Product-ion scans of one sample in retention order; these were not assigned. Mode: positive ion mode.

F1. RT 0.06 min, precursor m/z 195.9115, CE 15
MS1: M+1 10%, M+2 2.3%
strong (>30%): 106.0385 118.9212 138.9527 138.9650 157.2054 170.9410 190.8997
medium (5-30%): 100.9915 136.9298 136.9365 156.1619 182.8558

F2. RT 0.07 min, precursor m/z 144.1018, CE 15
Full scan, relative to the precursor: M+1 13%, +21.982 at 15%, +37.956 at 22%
strong (>30%): 144.1039
medium (5-30%): 102.0549 103.5948 125.1783 127.1522

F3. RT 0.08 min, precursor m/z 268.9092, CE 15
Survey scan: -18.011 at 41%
strong (>30%): 132.9062 160.8799 190.0943 192.8675 210.8797 226.9154 239.8859 242.0532 264.7212
medium (5-30%): 113.9613 116.0698 133.9109 184.8630

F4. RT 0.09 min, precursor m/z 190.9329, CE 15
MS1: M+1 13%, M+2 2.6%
strong (>30%): 106.8116 134.9403 153.9039 161.1073 172.3296

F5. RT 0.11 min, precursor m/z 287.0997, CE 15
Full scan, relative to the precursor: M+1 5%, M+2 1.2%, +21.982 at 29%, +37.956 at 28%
strong (>30%): 158.8173 202.9096 209.8732 210.8734 247.0616 250.8980
medium (5-30%): 100.0804 121.1012 130.1162 138.0635 142.0508 142.8444 150.9137 156.8863 165.0885 165.8730 178.0691 185.2244 192.8694 195.9085 198.2127 202.0480 209.8654 209.9856 210.1456 210.2312 211.7598 213.8597 216.8080 225.9419 227.8821 238.2807 241.9925 242.1592 249.1090 284.7588

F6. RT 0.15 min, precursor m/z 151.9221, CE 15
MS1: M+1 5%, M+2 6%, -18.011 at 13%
strong (>30%): 129.3082

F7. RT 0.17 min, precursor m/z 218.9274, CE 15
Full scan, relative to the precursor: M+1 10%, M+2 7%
strong (>30%): 103.9779 132.9038 158.0349 160.0726 198.9723
medium (5-30%): 123.8700 124.8913 126.9861 141.9755 161.0930 180.9252 201.7929 216.2098

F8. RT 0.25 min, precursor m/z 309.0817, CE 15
strong (>30%): 209.8719
medium (5-30%): 192.8708 210.8732 210.8806 211.8725 227.8862 228.8879 245.8974 250.8990
weak (<5%): 207.8815 228.2885

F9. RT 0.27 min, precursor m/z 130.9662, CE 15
strong (>30%): 114.2736

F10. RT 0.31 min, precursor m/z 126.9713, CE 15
strong (>30%): 106.1746 121.3786

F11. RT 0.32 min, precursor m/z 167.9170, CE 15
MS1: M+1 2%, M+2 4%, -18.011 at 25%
strong (>30%): 124.1098 133.9803 135.4177
medium (5-30%): 118.9946

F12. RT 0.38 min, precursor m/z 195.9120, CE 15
strong (>30%): 115.9243 118.9206 120.9527 121.9666 123.9223 138.9634 140.0454 147.0074 151.8818 154.2016 156.9604 180.8857 182.2186
medium (5-30%): 122.8917 154.9421 158.8801 174.7885

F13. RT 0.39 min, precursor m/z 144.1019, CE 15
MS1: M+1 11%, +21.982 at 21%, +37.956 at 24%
strong (>30%): 144.1030
medium (5-30%): 128.4295

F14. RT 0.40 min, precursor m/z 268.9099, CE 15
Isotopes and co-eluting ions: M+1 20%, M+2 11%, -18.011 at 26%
strong (>30%): 112.8999 130.9087 132.0807 132.9037 150.9151 165.1857 172.8626 191.8631 198.9303 209.9806 210.8769 210.8828 228.8968 230.8630 264.9356

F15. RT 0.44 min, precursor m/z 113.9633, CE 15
strong (>30%): 102.5079

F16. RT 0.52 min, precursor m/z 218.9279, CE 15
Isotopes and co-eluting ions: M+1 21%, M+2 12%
strong (>30%): 114.9597 118.8912 120.9509 136.9213 141.0108 143.0728 152.0599 159.0786 163.0370 181.9305 186.9345 209.8157
medium (5-30%): 128.0633 130.9262 179.9520

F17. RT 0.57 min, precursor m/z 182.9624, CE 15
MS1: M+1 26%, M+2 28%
strong (>30%): 108.9599 109.0195 111.1311 119.9906 124.9898 126.9355 126.9708 137.9292 149.8206 152.0623
medium (5-30%): 116.9880 116.9980 134.9718 145.9840 158.8973

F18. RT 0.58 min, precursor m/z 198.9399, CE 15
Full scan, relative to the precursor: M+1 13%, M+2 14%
strong (>30%): 100.9758 109.9617 112.9240 136.0336 140.9151 156.9693
medium (5-30%): 108.9595 108.9630 110.9795 111.8931 112.9184 113.0086 114.9573 114.9987 126.9736 136.9351 136.9914 138.9246 143.1235 154.9370 156.9638 158.9284 178.9303 182.9608 187.9399

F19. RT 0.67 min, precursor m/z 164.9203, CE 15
strong (>30%): 164.9324

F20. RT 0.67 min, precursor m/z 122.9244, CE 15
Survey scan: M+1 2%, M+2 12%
strong (>30%): 109.0653 119.9712

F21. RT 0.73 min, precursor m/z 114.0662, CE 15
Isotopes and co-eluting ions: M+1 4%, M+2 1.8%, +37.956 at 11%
strong (>30%): 114.0659
medium (5-30%): 105.9124

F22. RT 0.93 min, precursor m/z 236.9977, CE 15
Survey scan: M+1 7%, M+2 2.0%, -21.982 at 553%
strong (>30%): 102.9872 110.0355 110.0782 118.9207 132.9011 133.0121 134.8894 136.0366 136.9247 138.0276 140.0311 141.0475 155.0284 156.0028 157.0557 158.0547 161.9444 163.0239 164.0147 164.0735 174.0525 179.0765 194.1262 199.9179
medium (5-30%): 120.0854 132.9057 134.8848 141.0426 160.0755 163.1840 176.9260 194.0882

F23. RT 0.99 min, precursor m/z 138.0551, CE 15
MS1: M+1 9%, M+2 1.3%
strong (>30%): 138.0534
medium (5-30%): 101.1304 111.9821 112.0400 115.0558 115.0904 119.0351 120.0385 121.0426 123.0578 132.0987

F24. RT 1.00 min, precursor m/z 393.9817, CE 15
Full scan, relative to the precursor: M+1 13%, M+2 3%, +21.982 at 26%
strong (>30%): 101.9768 173.9626 201.9568 202.1078
medium (5-30%): 111.9613 113.9425 114.9501 119.8564 127.9553 131.9503 139.9586 141.0160 143.9876 145.0739 145.9659 155.9492 158.0158 164.0112 172.8638 178.0046 179.9989 183.9466 184.0976 185.9946 192.1024 222.0789 223.9806 234.9265 235.9419 238.0651 238.8657 242.0335 285.9977 332.0497 349.1216 372.1419

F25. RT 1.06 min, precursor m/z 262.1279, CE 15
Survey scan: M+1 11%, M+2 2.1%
strong (>30%): 101.9777 103.0396 108.9258 111.0414 114.0374 114.0675 114.9480 119.0487 119.0744 120.9528 126.0539 129.0788 130.0657 132.9036 137.0763 144.1025 144.9280 146.0596 148.9773 151.9163 166.0615 170.0440 174.0129 175.0069 187.8495 191.0444 192.0333 192.0496 197.9636 199.0858 205.0587 208.0930 245.0903 245.1273 248.0877 262.1255

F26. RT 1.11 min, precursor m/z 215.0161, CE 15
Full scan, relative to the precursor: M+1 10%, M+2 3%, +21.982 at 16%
strong (>30%): 114.9717 118.9207 136.0362 136.0755 139.0041 142.1493 182.0530 190.8842
medium (5-30%): 105.8834 110.9783 112.0255 112.0746 113.0691 116.0496 116.9720 118.1278 122.0165 122.1143 124.9751 132.1516 132.8792 136.9306 137.0630 140.1286 141.0018 141.0094 143.0084 144.1021 150.9165 160.0625 161.0807 175.1204 176.1783 189.1110 199.0851 205.1426

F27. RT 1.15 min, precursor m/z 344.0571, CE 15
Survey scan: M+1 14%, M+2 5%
strong (>30%): 108.9613 118.9210 124.9093 133.0306 136.9930 140.9823 150.9941 152.0435 152.0705 170.0634 177.8677 198.9428 204.9991 210.9360 215.0220 215.0856 226.0018 239.8765 269.0585 344.0563
medium (5-30%): 104.0627 110.0689 139.0041 139.9887 140.9901 141.0186 170.0406 170.0529 173.9920 187.9279 214.8999 233.9921 238.0054 246.9601 287.8409 317.0190

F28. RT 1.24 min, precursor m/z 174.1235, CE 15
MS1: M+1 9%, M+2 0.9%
strong (>30%): 174.1246
medium (5-30%): 104.0675 109.0774 112.0307 124.9887 128.0608 131.0613 136.9319 141.9653 142.0639 144.0518 150.9943 151.8845 153.1153

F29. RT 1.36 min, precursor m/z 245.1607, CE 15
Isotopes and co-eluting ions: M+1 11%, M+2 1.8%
strong (>30%): 108.0673 116.0708 132.8995 138.0882 146.9584 157.1082 158.0807 162.9721 164.9874 169.8683 171.0667 174.1044 181.0947 181.0992 201.0672 228.1133
medium (5-30%): 117.0748 120.0434 132.9032 134.8936 144.0779 144.1043 146.0272 157.0996 160.9750 165.9235 167.8746 168.1040 183.0153 184.0984 187.0249 188.0389 191.1142 201.0133 212.9498 228.1028

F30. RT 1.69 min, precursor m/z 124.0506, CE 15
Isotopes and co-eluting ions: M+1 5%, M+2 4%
strong (>30%): 123.0930

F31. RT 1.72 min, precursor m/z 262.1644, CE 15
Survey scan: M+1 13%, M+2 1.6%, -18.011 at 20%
strong (>30%): 144.1020 262.1652
medium (5-30%): 101.0439 103.0386 108.0782 110.0209 116.1289 120.0060 129.0783 132.0786 135.0943 139.0531 145.1096 147.0695 151.9248 152.0493 152.9639 158.0603 161.9980 173.0851 174.1044 176.9866 184.0398 185.0815 187.1039 191.0085 195.9982 197.0605 199.2109 202.9741 204.0865 205.0035 216.1044 219.0408 233.1270 246.1162

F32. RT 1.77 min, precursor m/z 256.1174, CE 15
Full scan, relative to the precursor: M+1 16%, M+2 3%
strong (>30%): 103.0558 109.0527 112.0222 127.9662 129.0793 135.0946 137.0680 138.1293 139.0762 148.0784 157.0749 165.0687 168.0659 169.1388 172.0751 173.9643 174.0882 181.0264 184.0643 192.0671 194.1536 212.0410 218.0690 220.9534 222.1435 228.9950 256.1213
medium (5-30%): 120.0782 130.0494 143.0764 146.0616 147.1043 147.9807 150.0556 150.9164 197.0422

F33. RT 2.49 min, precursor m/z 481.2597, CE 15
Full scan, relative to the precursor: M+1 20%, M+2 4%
strong (>30%): 481.2605

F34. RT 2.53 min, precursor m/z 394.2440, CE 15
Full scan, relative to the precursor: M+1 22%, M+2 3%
strong (>30%): 136.0868 188.0844 214.0624 218.0793 220.1110 221.0838 235.1545 236.1496 259.0824 260.0855
medium (5-30%): 110.0705 118.9720 146.0748 156.0522 175.0759 175.0903 176.1162 183.9852 214.0569 216.0792 217.0987 217.7845 219.0649 220.0968 220.1031 220.1761 221.1048 244.8229 248.8851 271.0586 295.1809 302.7811 314.1250 314.1341 315.1403 379.2367

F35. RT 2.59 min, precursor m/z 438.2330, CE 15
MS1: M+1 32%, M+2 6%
strong (>30%): 137.0598
medium (5-30%): 119.0499 119.0827 126.9688 129.0668 134.0856 138.0668 157.0892 159.0408 161.0020 165.0885 171.0807 175.0355 205.0842 218.0901 221.0818 228.0158 243.0325 244.0949 245.0827 261.0687 261.0813 261.1165 263.0803 263.0903 264.1219 264.1732 265.1423 268.9868 269.1264 281.1434 315.1602 319.1014 377.1526 389.1158 420.2064

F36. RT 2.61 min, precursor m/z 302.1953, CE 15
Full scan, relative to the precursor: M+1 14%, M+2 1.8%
strong (>30%): 144.1024 302.1961
medium (5-30%): 101.1398 128.0624 130.0885 141.0914 142.1233 145.0775 145.1049 147.0921 152.9843 157.0864 159.9517 161.0008 171.0896 172.9909 177.0532 180.0819 188.0089 197.0115 203.0886 214.1136 219.0862 220.2454 234.2592 240.0380 243.1230 248.1717 257.1573 258.0800 260.7318 265.9987 276.1161 282.8155 288.0849 297.2068

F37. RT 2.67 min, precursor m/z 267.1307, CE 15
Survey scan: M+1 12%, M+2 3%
strong (>30%): 267.1289
medium (5-30%): 117.0598 130.0160 130.0641 130.0691 132.0655 137.0604 139.9205 140.1091 140.8941 142.0794 145.0645 151.0465 152.0295 152.9851 154.0687 158.0582 167.0738 168.0813 169.0568 173.9886 175.0365 179.0049 180.0840 182.1783 185.0221 188.1886 190.1215 195.0195 195.2011 198.0526 230.1434 246.0083 249.0307 252.1608 257.1883

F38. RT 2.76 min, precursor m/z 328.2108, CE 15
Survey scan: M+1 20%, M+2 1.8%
strong (>30%): 155.0702 163.0051
medium (5-30%): 147.9836 148.9868 154.0632 156.0728 165.9923 209.8725 211.0772 226.9696 230.0853 290.8466 328.2135
weak (<5%): 147.0114 195.0805 230.1202

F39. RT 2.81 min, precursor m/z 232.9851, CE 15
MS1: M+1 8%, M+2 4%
strong (>30%): 119.0848 123.1601 128.0619 129.0712 130.0654 131.0850 146.0581 151.9210 151.9750 153.0707 165.0695 168.8660 177.9889 190.1004 209.9191 218.1296
medium (5-30%): 102.0901 132.0837 135.8399 141.9449 145.8214 146.0648 149.1188 156.8832 159.0408 171.0781 177.1713 189.0224 190.9218 191.0871 192.8466 204.8959 207.8159 212.9066 219.2253 221.0834

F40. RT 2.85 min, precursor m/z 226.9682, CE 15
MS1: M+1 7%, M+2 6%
strong (>30%): 147.9840
medium (5-30%): 112.1094 119.9874 121.0716 132.0067 137.0603 141.0680 142.0720 142.0778 142.0848 143.9846 144.0840 145.0597 145.9773 149.0952 157.0658 185.0603 210.0527 214.0751
weak (<5%): 116.9482 121.0994 133.9817 135.0566 144.0895 154.0658 157.0744 165.0405 167.0476 167.0606 171.0453 172.0243 183.0636 188.0789 196.0371 202.9914 212.1607

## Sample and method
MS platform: Waters SYNAPT G2-S
